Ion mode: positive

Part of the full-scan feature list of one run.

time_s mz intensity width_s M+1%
400 102.015 1.6e1 11 -
400 143.961 1.0e1 4 -
401 141.959 4.8e1 14 -
402 169.975 1.6e1 5 -
402 130.010 2.2e1 7 -
404 208.945 9.1e0 7 -
405 115.966 2.4e1 8 -
405 154.990 1.6e1 5 -
406 467.277 9.1e0 4 -
406 241.881 1.4e1 4 -
407 130.005 1.3e1 8 -
407 143.961 1.1e1 6 -
408 182.975 2.0e1 4 -
408 111.979 1.9e1 5 -
408 110.018 2.7e1 42 -
408 116.977 6.7e0 6 -
409 145.929 1.7e1 10 -
409 258.894 1.3e1 9 -
410 158.006 3.4e1 8 -
410 117.935 9.1e0 3 -
410 112.016 3.7e1 28 -
412 186.956 5.0e1 23 -
413 111.983 2.7e1 13 -
413 115.966 2.1e1 15 -
414 158.003 3.2e1 12 -
416 102.016 1.5e1 3 -
416 100.510 1.9e1 13 -
417 141.961 5.6e1 21 -
417 111.516 1.1e1 7 -
418 130.009 1.8e1 5 -
418 112.957 1.6e1 6 -
418 126.964 7.1e0 4 -
419 110.020 1.9e1 5 -
419 137.984 9.1e0 4 -
420 599.300 1.8e1 5 -
420 117.957 8.1e0 5 -
420 102.093 9.1e0 5 -
421 143.040 7.1e0 4 -
421 186.960 4.8e1 6 -
422 130.008 1.9e1 6 -
422 102.011 1.7e1 8 -
422 139.990 1.1e1 5 -
423 241.891 1.1e1 4 -
424 145.930 1.7e1 8 -
424 112.956 1.7e1 9 -
424 236.938 8.1e0 3 -
424 111.519 1.0e1 10 -
424 142.958 6.1e0 4 -
425 144.985 6.1e0 4 -
426 114.968 1.3e1 10 -
427 111.983 2.4e1 13 -
427 158.006 2.9e1 6 -
429 110.519 6.1e0 5 -
430 135.115 2.2e1 3 -
430 239.184 1.8e1 2 -
430 594.275 1.5e1 4 -
430 107.090 1.2e1 3 -
430 257.197 4.2e1 4 -
430 367.185 4.0e1 4 -
430 177.125 3.5e1 4 -
430 159.117 3.3e1 5 -
430 133.101 2.3e1 4 -
430 283.119 1.1e1 3 -
430 156.965 8.9e0 5 -
431 307.089 5.2e1 3 -
431 382.153 1.4e1 3 -
432 143.955 8.1e0 5 -
433 169.980 1.5e1 5 -
433 497.138 3.0e1 3 -
433 201.008 7.4e0 7 -
434 128.953 5.6e1 12 -
434 159.966 1.5e1 10 -
434 115.964 1.9e1 6 -
434 102.089 1.1e1 10 -
435 114.972 1.5e1 5 -
436 182.981 1.7e1 6 -
436 113.016 1.2e1 5 -
436 169.984 1.8e1 4 -
436 140.956 7.1e0 3 -
437 130.013 1.3e1 5 -
437 171.990 1.3e1 4 -
437 100.010 7.8e0 4 -
437 158.007 3.5e1 5 -
437 139.990 1.2e1 5 -
438 137.989 8.1e0 6 -
438 112.516 7.2e0 5 -
438 111.984 3.1e1 3 -
438 169.976 1.8e1 5 -
439 143.953 1.1e1 5 -
440 1464.153 6.1e0 7 -
440 145.925 1.2e1 4 -
441 100.509 2.1e1 15 -
441 114.971 1.4e1 3 -
441 485.273 9.1e0 5 -
441 1462.022 8.5e0 5 -
442 149.955 9.1e0 5 -
442 185.986 7.1e0 5 -
444 186.958 4.6e1 17 -
444 111.983 2.4e1 5 -
444 226.179 2.2e1 5 -
445 169.980 1.9e1 7 -
446 111.517 1.5e1 7 -
447 141.958 5.1e1 8 -
447 159.970 1.0e1 3 -
447 171.998 1.7e1 5 -
447 117.935 1.1e1 6 -
448 115.967 2.2e1 9 -
448 156.972 1.7e1 8 -
448 184.984 1.6e1 4 -
449 112.515 6.2e0 11 -
450 186.957 4.7e1 7 -
450 158.003 3.5e1 6 -
450 130.012 1.9e1 9 -
450 111.519 1.1e1 4 -
450 128.955 5.5e1 12 -
452 165.131 5.4e1 4 -
452 115.965 1.7e1 6 -
452 285.063 1.7e1 3 -
452 324.087 1.2e1 3 -
453 294.141 1.2e1 4 -
453 102.012 1.0e1 3 -
453 158.007 2.5e1 6 -
453 171.991 1.4e1 3 -
455 196.144 4.0e1 4 -
455 325.107 9.1e0 4 -
456 135.116 3.4e1 2 -
456 167.145 3.2e1 3 -
456 1100.544 2.5e1 3 -
456 102.094 1.0e1 9 -
456 134.107 6.1e0 4 -
456 362.289 5.2e1 3 -
456 686.442 4.3e1 3 -
456 151.111 2.6e1 3 -
456 171.104 2.4e1 4 -
456 1098.538 2.2e1 3 -
456 696.393 1.9e1 3 -
456 179.145 1.5e1 4 -
456 337.201 1.3e1 3 -
456 407.163 1.2e1 5 -
456 251.069 1.2e1 4 -
456 383.188 1.1e1 3 -
457 389.165 3.5e1 3 -
457 107.086 1.3e1 4 -
458 111.518 1.0e1 4 -
458 165.127 2.1e1 3 -
458 154.989 1.7e1 4 -
458 130.007 1.6e1 5 -
458 143.044 6.6e0 4 -
459 182.974 2.0e1 3 -
459 158.002 3.1e1 5 -
459 112.518 1.3e1 4 -
460 169.981 1.7e1 4 -
460 313.273 8.1e0 7 -
461 110.017 2.8e1 7 -
461 171.991 1.0e1 6 -
462 102.090 7.3e0 5 -
462 137.136 3.9e1 5 -
462 750.311 2.7e1 3 -
462 105.069 2.2e1 2 -
463 273.083 3.8e1 5 -
463 135.117 3.5e1 3 -
463 109.100 6.1e0 4 -
464 339.290 7.6e0 4 -
465 139.991 2.0e1 13 -
465 102.010 1.1e1 4 -
465 117.938 9.0e0 3 -
466 111.984 2.8e1 5 -
466 1462.026 8.1e0 5 -
466 145.929 1.5e1 4 -
466 143.961 1.0e1 6 -
468 156.972 1.3e1 3 -
468 130.007 2.2e1 7 -
468 201.009 1.2e1 4 -
468 165.986 8.0e0 3 -
469 139.988 1.8e1 3 -
469 100.008 6.1e0 4 -
469 137.985 6.1e0 6 -
470 114.972 9.1e0 8 -
470 1462.065 7.1e0 4 -
471 184.980 1.0e1 5 -
471 275.899 8.5e0 2 -
472 117.953 1.3e1 4 -
472 128.953 5.4e1 9 -
472 111.521 1.5e1 12 -
473 100.013 1.2e1 3 -
474 241.884 1.1e1 3 -
474 112.518 9.1e0 7 -
474 126.961 7.1e0 4 -
474 158.005 3.3e1 21 -
474 102.013 1.4e1 10 -
475 128.950 5.4e1 3 -
475 154.993 2.2e1 12 -
475 184.986 1.1e1 6 -
475 303.887 8.1e0 4 -
475 100.008 7.8e0 5 -
476 130.011 1.7e1 3 -
476 617.253 1.6e1 3 -
476 114.968 7.1e0 5 -
476 187.967 6.1e0 5 -
476 115.967 2.0e1 7 -
477 301.250 5.5e1 4 -
477 531.291 4.1e1 4 -
477 568.316 2.6e1 4 -
478 485.299 1.0e1 5 -
479 154.988 2.1e1 5 -
479 117.958 1.1e1 5 -
479 467.277 8.6e0 4 -
480 159.964 2.1e1 8 -
480 113.014 9.1e0 6 -
480 100.015 7.1e0 4 -
480 130.007 1.6e1 5 -
482 110.018 2.9e1 16 -
482 115.969 1.9e1 3 -
482 114.972 1.2e1 6 -
483 111.983 2.2e1 5 -
483 116.977 7.1e0 4 -
485 154.995 1.5e1 6 -
485 171.996 1.3e1 4 -
485 110.514 6.1e0 6 -
485 241.887 1.5e1 4 -
486 112.515 9.1e0 6 -
486 467.270 7.1e0 5 -
487 100.506 2.1e1 4 -
487 102.010 1.3e1 8 -
488 130.009 1.8e1 7 -
488 112.959 1.6e1 10 -
488 111.520 1.4e1 10 -
489 115.968 2.5e1 16 -
489 113.014 1.0e1 10 -
489 149.951 1.0e1 6 -
489 242.895 6.1e0 3 -
490 110.019 2.9e1 18 -
490 149.025 2.2e1 4 -
490 102.015 1.7e1 9 -
490 102.095 8.1e0 6 -
490 111.984 2.2e1 5 -
491 186.960 4.8e1 11 -
491 159.971 1.3e1 7 -
491 112.522 1.2e1 5 -
492 100.509 2.2e1 32 -
492 131.973 7.1e0 4 -
492 176.971 6.1e0 3 -
494 111.986 2.0e1 4 -
495 182.981 1.9e1 2 -
495 171.992 1.7e1 9 -
495 147.969 7.1e0 10 -
495 169.978 2.1e1 4 -
495 100.011 9.1e0 6 -
496 114.963 1.1e1 6 -
496 193.156 1.0e1 3 -
496 175.148 1.4e1 5 -
496 229.198 1.2e1 6 -
497 228.198 5.3e1 11 -
497 143.035 7.1e0 3 -
498 111.517 1.1e1 6 -
498 158.003 2.9e1 8 -
499 211.164 1.1e1 6 -
500 241.882 2.0e1 11 -
500 114.973 1.4e1 4 -
500 449.272 8.1e0 6 -
501 143.962 1.5e1 7 -
501 303.874 7.1e0 3 -
501 154.996 2.1e1 10 -
502 111.980 2.5e1 3 -
502 143.034 7.1e0 6 -
502 110.516 7.1e0 4 -
503 130.007 2.1e1 6 -
503 102.092 8.1e0 4 -
504 236.946 1.1e1 3 -
504 109.103 7.1e0 4 -
505 158.153 1.1e1 5 -
505 117.933 7.1e0 4 -
508 102.010 1.1e1 4 -
508 102.096 6.1e0 4 -
509 111.522 1.2e1 15 -
509 156.973 1.6e1 5 -
509 145.930 1.3e1 5 -
510 158.004 3.6e1 4 -
510 186.960 5.2e1 10 -
510 111.984 2.4e1 17 -
511 171.995 1.6e1 5 -
511 156.990 1.2e1 3 -
512 169.979 1.8e1 7 -
512 114.970 1.1e1 6 -
512 112.516 9.1e0 16 -
512 127.965 6.4e0 4 -
514 485.273 7.1e0 6 -
514 241.890 1.6e1 6 -
516 145.930 1.4e1 4 -
517 102.090 7.1e0 4 -
517 313.264 7.1e0 3 -
517 156.972 1.0e1 8 -
518 158.003 2.8e1 13 -
519 159.963 1.4e1 5 -
519 186.956 4.6e1 4 -
519 143.966 1.6e1 4 -
520 115.968 2.4e1 14 -
520 114.973 8.1e0 5 -
521 159.969 1.7e1 10 -
521 467.286 1.2e1 4 -
521 115.964 2.3e1 9 -
522 137.984 1.1e1 9 -
522 125.970 6.1e0 5 -
523 258.880 1.4e1 7 -
523 100.508 2.5e1 40 -
524 169.977 1.6e1 6 -
524 111.518 1.5e1 12 -
524 139.988 2.5e1 12 -
524 337.278 1.6e1 4 -
524 112.519 9.1e0 4 -
524 140.996 9.1e0 4 -
524 144.983 8.1e0 3 -
524 101.070 7.1e0 6 -
525 241.888 1.3e1 7 -
525 130.009 1.7e1 8 -
525 117.966 1.3e1 3 -
526 199.989 6.1e0 5 -
526 116.976 7.1e0 4 -
527 186.960 4.5e1 10 -
527 114.970 1.2e1 5 -
527 117.931 7.2e0 6 -
528 111.986 2.0e1 14 -
528 112.514 7.1e0 3 -
529 339.279 7.1e0 5 -
529 143.959 1.4e1 10 -
530 130.005 1.4e1 4 -
530 128.951 5.7e1 22 -
531 112.960 1.8e1 13 -
531 186.957 4.4e1 4 -
532 145.933 1.4e1 5 -
532 155.000 1.6e1 3 -
532 145.955 1.5e1 3 -
532 126.954 9.1e0 9 -
533 100.010 7.1e0 8 -
534 110.018 3.2e1 43 -
534 159.971 1.1e1 3 -
534 149.957 8.8e0 8 -
534 113.014 1.0e1 3 -
535 139.993 2.2e1 4 -
535 102.090 9.1e0 4 -
536 184.982 1.6e1 5 -
537 158.004 3.0e1 8 -
537 156.968 1.2e1 4 -
537 184.992 1.3e1 5 -
537 485.280 1.1e1 3 -
537 101.506 8.1e0 2 -
539 115.964 1.8e1 12 -
540 186.958 5.0e1 16 -
540 159.967 1.2e1 7 -
541 279.237 3.3e1 5 -
541 154.994 2.5e1 5 -
543 113.012 1.0e1 7 -
543 100.012 9.1e0 7 -
544 158.004 2.7e1 12 -
544 137.973 8.6e0 4 -
545 111.519 1.8e1 17 -
546 169.979 1.8e1 10 -
546 143.961 1.4e1 10 -
546 101.073 1.2e1 3 -
546 117.959 9.1e0 5 -
546 139.988 2.3e1 14 -
546 337.279 1.1e1 5 -
547 425.134 5.2e1 4 -
547 111.984 1.6e1 2 -
547 171.998 1.4e1 4 -
547 177.057 7.1e0 4 -
547 467.240 5.4e1 3 -
547 827.268 4.9e1 3 -
547 826.257 4.7e1 3 -
547 487.106 2.9e1 4 -
547 490.220 1.5e1 5 -
547 476.247 1.0e1 4 -
548 369.167 4.9e1 3 -
548 366.037 3.1e1 4 -
548 488.254 3.0e1 4 -
548 489.098 2.3e1 5 -
548 355.111 1.3e1 5 -
548 147.067 2.7e1 3 -
548 321.041 1.6e1 4 -
548 440.086 1.2e1 4 -
548 129.049 1.2e1 5 -
549 102.094 1.0e1 10 -
549 110.017 2.9e1 3 -
550 100.011 7.1e0 6 -
551 130.010 1.7e1 11 -
551 258.896 9.1e0 5 -
552 115.966 2.6e1 9 -
552 117.967 1.4e1 4 -
552 485.290 6.6e0 3 -
552 139.993 1.7e1 7 -
552 467.274 1.3e1 9 -
553 112.963 1.4e1 6 -
554 113.015 1.2e1 5 -
554 102.012 1.0e1 6 -
554 112.518 9.0e0 12 -
554 128.953 5.2e1 27 -
555 337.282 1.4e1 4 -
555 137.994 6.1e0 6 -
555 110.019 3.9e1 21 -
556 111.981 2.0e1 4 -
